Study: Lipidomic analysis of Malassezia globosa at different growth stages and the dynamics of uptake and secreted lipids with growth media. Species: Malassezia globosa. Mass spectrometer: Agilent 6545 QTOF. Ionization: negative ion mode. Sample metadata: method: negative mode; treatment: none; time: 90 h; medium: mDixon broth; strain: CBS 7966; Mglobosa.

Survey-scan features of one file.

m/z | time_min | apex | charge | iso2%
240.061 | 19.23 | 1.1e3 | - | -
1027.868 | 19.23 | 8.9e2 | - | -
501.307 | 19.24 | 8.6e2 | - | -
1537.358 | 19.24 | 1.0e3 | 1 | -
513.328 | 19.25 | 1.6e3 | - | -
314.080 | 19.25 | 9.7e2 | - | -
1540.357 | 19.26 | 1.3e3 | - | -
218.928 | 19.27 | 1.7e3 | - | -
190.019 | 19.27 | 1.7e3 | - | -
607.460 | 19.27 | 1.1e3 | - | -
1035.913 | 19.28 | 1.4e3 | - | -
149.005 | 19.30 | 1.4e3 | - | -
505.322 | 19.30 | 1.2e3 | - | -
297.048 | 19.31 | 9.0e2 | - | -
216.015 | 19.32 | 1.1e3 | - | -
255.234 | 19.33 | 1.1e3 | - | -
172.831 | 19.34 | 9.6e2 | - | -
399.311 | 19.34 | 9.3e2 | - | -
490.316 | 19.34 | 1.3e3 | 1 | -
340.204 | 19.34 | 1.2e3 | - | -
461.331 | 19.34 | 1.1e3 | - | -
1028.873 | 19.34 | 9.1e2 | - | -
501.306 | 19.35 | 1.4e3 | - | -
156.014 | 19.35 | 1.4e3 | - | -
132.867 | 19.35 | 9.4e2 | - | -
533.314 | 19.39 | 1.0e3 | - | -
1159.169 | 19.39 | 9.8e2 | - | -
607.459 | 19.39 | 9.4e2 | - | -
429.303 | 19.40 | 1.8e3 | 1 | -
112.007 | 19.40 | 1.1e3 | - | -
118.001 | 19.40 | 1.1e3 | - | -
193.011 | 19.41 | 1.0e3 | - | -
234.027 | 19.41 | 1.2e3 | - | -
161.005 | 19.41 | 8.9e2 | - | -
129.002 | 19.42 | 1.2e3 | - | -
1157.169 | 19.42 | 1.1e3 | - | -
1160.166 | 19.42 | 9.9e2 | 1 | -
186.956 | 19.42 | 1.4e3 | - | -
235.025 | 19.42 | 1.1e3 | - | -
502.323 | 19.43 | 9.6e2 | - | -
515.353 | 19.43 | 9.0e2 | - | -
174.024 | 19.43 | 8.6e2 | - | -
1158.168 | 19.44 | 1.1e3 | - | -
487.352 | 19.44 | 1.7e3 | - | -
128.002 | 19.45 | 1.2e3 | - | -
109.041 | 19.45 | 9.0e2 | - | -
247.023 | 19.45 | 8.7e2 | - | -
339.327 | 19.45 | 8.8e2 | - | -
239.061 | 19.46 | 1.8e3 | - | -
335.013 | 19.46 | 1.4e3 | - | -
529.323 | 19.46 | 1.0e3 | - | -
714.581 | 19.47 | 1.6e3 | - | -
262.039 | 19.47 | 8.7e2 | - | -
785.570 | 19.47 | 8.6e2 | - | -
459.316 | 19.49 | 1.8e3 | - | -
474.313 | 19.49 | 9.7e2 | - | -
560.326 | 19.50 | 1.1e3 | - | -
247.061 | 19.50 | 1.5e3 | - | -
157.014 | 19.51 | 1.9e3 | - | -
712.581 | 19.51 | 1.2e3 | - | -
220.028 | 19.51 | 1.0e3 | - | -
811.578 | 19.52 | 1.1e3 | - | -
144.053 | 19.52 | 8.8e2 | - | -
503.322 | 19.52 | 9.9e2 | - | -
249.022 | 19.53 | 1.1e3 | - | -
805.986 | 19.53 | 1.0e3 | - | -
116.026 | 19.53 | 8.9e2 | - | -
782.568 | 19.54 | 1.8e3 | - | -
148.008 | 19.54 | 9.8e2 | - | -
309.175 | 19.55 | 8.8e2 | - | -
457.315 | 19.55 | 8.7e2 | - | -
235.023 | 19.55 | 1.2e3 | - | -
128.997 | 19.55 | 1.0e3 | - | -
461.329 | 19.56 | 1.3e3 | - | -
177.002 | 19.56 | 1.0e3 | - | -
248.024 | 19.56 | 9.5e2 | - | -
558.328 | 19.56 | 1.2e3 | - | -
104.997 | 19.57 | 1.9e3 | - | -
255.234 | 19.59 | 1.2e3 | - | -
532.321 | 19.59 | 1.1e3 | - | -
175.873 | 19.60 | 1.1e3 | - | -
428.308 | 19.60 | 1.0e3 | - | -
1450.340 | 19.60 | 1.0e3 | 1 | 71
162.007 | 19.60 | 1.0e3 | - | -
559.312 | 19.60 | 9.3e2 | - | -
297.154 | 19.60 | 9.0e2 | - | -
146.012 | 19.61 | 1.6e3 | - | -
142.925 | 19.61 | 1.2e3 | - | -
460.333 | 19.61 | 8.9e2 | - | -
487.352 | 19.61 | 1.9e3 | - | -
249.019 | 19.61 | 9.6e2 | - | -
186.006 | 19.62 | 9.5e2 | - | -
1449.341 | 19.62 | 9.5e2 | - | -
182.989 | 19.62 | 9.2e2 | - | -
747.618 | 19.64 | 9.4e2 | - | -
154.984 | 19.65 | 9.0e2 | - | -
418.326 | 19.66 | 1.3e3 | - | -
1031.779 | 19.69 | 1.2e3 | 1 | -
297.048 | 19.69 | 1.1e3 | - | -
1036.996 | 19.70 | 9.7e2 | - | -
1305.298 | 19.70 | 8.7e2 | - | -
291.051 | 19.71 | 1.0e3 | - | -
144.052 | 19.71 | 8.7e2 | - | -
1419.294 | 19.71 | 1.9e3 | 1 | -
186.007 | 19.72 | 1.6e3 | - | -
219.049 | 19.72 | 1.6e3 | - | -
543.318 | 19.72 | 1.2e3 | - | -
160.008 | 19.72 | 9.9e2 | - | -
713.622 | 19.72 | 9.2e2 | - | -
204.997 | 19.73 | 1.9e3 | - | -
1306.298 | 19.73 | 1.4e3 | 1 | 58
105.017 | 19.73 | 1.3e3 | - | -
115.002 | 19.73 | 8.8e2 | - | -
558.323 | 19.73 | 8.6e2 | - | -
415.319 | 19.75 | 1.4e3 | - | -
202.999 | 19.75 | 9.0e2 | - | -
232.012 | 19.75 | 1.7e3 | - | -
134.865 | 19.75 | 1.2e3 | - | -
128.998 | 19.75 | 1.1e3 | - | -
290.055 | 19.75 | 1.0e3 | - | -
204.001 | 19.75 | 9.8e2 | - | -
113.003 | 19.76 | 1.5e3 | - | -
542.319 | 19.76 | 1.0e3 | - | -
490.318 | 19.77 | 1.1e3 | - | -
429.268 | 19.77 | 8.9e2 | - | -
447.314 | 19.79 | 1.5e3 | - | -
173.005 | 19.80 | 8.8e2 | - | -
694.639 | 19.80 | 1.6e3 | - | -
294.182 | 19.80 | 9.3e2 | - | -
713.577 | 19.82 | 8.6e2 | - | -
756.673 | 19.84 | 1.0e3 | - | -
107.025 | 19.85 | 9.7e2 | - | -
206.014 | 19.85 | 8.7e2 | - | -
174.007 | 19.86 | 1.5e3 | - | -
123.902 | 19.86 | 8.9e2 | - | -
607.460 | 19.91 | 1.2e3 | - | -
162.007 | 19.91 | 9.8e2 | - | -
1612.378 | 19.92 | 1.3e3 | 1 | -
461.329 | 19.92 | 9.9e2 | - | -
443.320 | 19.92 | 8.8e2 | - | -
240.061 | 19.93 | 1.1e3 | - | -
249.021 | 19.95 | 1.1e3 | - | -
1611.377 | 19.95 | 9.5e2 | - | -
490.325 | 19.97 | 1.0e3 | - | -
163.003 | 19.98 | 1.0e3 | - | -
134.895 | 20.01 | 1.4e3 | - | -
177.002 | 20.01 | 9.6e2 | - | -
428.308 | 20.02 | 1.2e3 | - | -
218.032 | 20.02 | 1.1e3 | - | -
543.319 | 20.02 | 9.8e2 | - | -
186.957 | 20.03 | 1.0e3 | - | -
128.998 | 20.03 | 1.0e3 | - | -
754.692 | 20.05 | 9.1e2 | 1 | -
175.021 | 20.05 | 9.1e2 | - | -
312.173 | 20.05 | 8.7e2 | - | -
415.317 | 20.05 | 1.5e3 | - | -
490.316 | 20.05 | 1.3e3 | - | -
443.318 | 20.06 | 1.0e3 | - | -
132.868 | 20.06 | 1.0e3 | - | -
113.003 | 20.07 | 1.6e3 | - | -
129.021 | 20.07 | 1.5e3 | - | -
501.307 | 20.07 | 1.2e3 | 1 | -
478.321 | 20.07 | 9.3e2 | - | -
116.921 | 20.08 | 1.1e3 | - | -
458.318 | 20.08 | 1.1e3 | - | -
530.321 | 20.10 | 1.8e3 | - | -
118.996 | 20.10 | 1.3e3 | - | -
177.017 | 20.10 | 9.5e2 | - | -
145.898 | 20.11 | 9.9e2 | - | -
118.000 | 20.12 | 1.0e3 | - | -
461.330 | 20.12 | 1.4e3 | - | -
201.022 | 20.12 | 9.0e2 | - | -
162.008 | 20.13 | 9.0e2 | - | -
207.010 | 20.13 | 1.0e3 | - | -
235.023 | 20.14 | 1.1e3 | - | -
559.327 | 20.15 | 1.2e3 | - | -
453.292 | 20.17 | 1.3e3 | 1 | -
128.002 | 20.17 | 1.1e3 | - | -
246.026 | 20.17 | 9.2e2 | - | -
248.970 | 20.17 | 9.0e2 | - | -
429.268 | 20.18 | 8.6e2 | - | -
429.304 | 20.21 | 1.8e3 | - | -
559.331 | 20.21 | 8.9e2 | - | -
415.320 | 20.22 | 1.6e3 | - | -
202.019 | 20.23 | 1.5e3 | - | -
148.008 | 20.24 | 1.3e3 | - | -
415.308 | 20.25 | 8.9e2 | - | -
205.052 | 20.25 | 1.0e3 | - | -
173.008 | 20.26 | 8.7e2 | - | -
462.314 | 20.26 | 1.6e3 | - | -
116.928 | 20.28 | 1.7e3 | - | -
147.065 | 20.28 | 8.9e2 | - | -
502.324 | 20.30 | 9.1e2 | - | -
503.322 | 20.30 | 8.8e2 | - | -
474.310 | 20.30 | 9.0e2 | - | -
309.174 | 20.31 | 1.1e3 | - | -
558.332 | 20.31 | 9.3e2 | - | -
461.331 | 20.31 | 1.2e3 | - | -
234.026 | 20.31 | 1.2e3 | - | -
149.005 | 20.32 | 1.2e3 | - | -
